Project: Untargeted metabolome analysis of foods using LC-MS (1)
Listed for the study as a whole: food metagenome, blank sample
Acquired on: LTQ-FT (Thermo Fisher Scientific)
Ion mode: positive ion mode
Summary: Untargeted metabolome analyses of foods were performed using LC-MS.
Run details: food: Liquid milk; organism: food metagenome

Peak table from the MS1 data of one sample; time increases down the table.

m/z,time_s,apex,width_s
748.639,4202,5.0e3,27
431.243,4202,3.3e3,91
750.202,4204,5.7e3,74
675.747,4204,3.6e3,29
427.291,4206,4.6e3,171
517.715,4208,5.9e3,105
583.255,4208,5.5e3,20
392.228,4208,3.2e3,29
365.105,4210,4.5e3,134
723.193,4212,6.2e3,242
563.831,4212,5.6e3,228
447.217,4215,4.2e3,104
615.788,4215,3.9e3,21
436.273,4215,3.5e3,87
411.199,4215,3.3e3,51
337.218,4215,3.3e3,78
300.289,4218,7.8e3,24
561.193,4218,6.2e3,342
1127.645,4218,4.1e3,18
360.148,4218,3.1e3,30
959.681,4221,5.6e3,12
371.224,4224,4.7e3,96
382.280,4224,3.1e3,47
389.234,4224,2.9e3,64
228.196,4226,2.3e4,32
195.087,4226,3.3e3,33
614.738,4228,6.1e3,80
747.074,4228,4.4e3,24
273.188,4228,3.2e3,45
390.266,4229,1.3e4,300
1104.831,4229,3.1e3,24
520.339,4229,3.0e3,29
560.754,4231,2.9e3,21
243.177,4234,6.1e3,46
677.020,4234,4.4e3,93
686.245,4234,3.5e3,34
462.260,4236,6.2e3,24
1127.622,4236,3.8e3,17
368.294,4236,2.7e3,23
332.278,4239,4.1e3,99
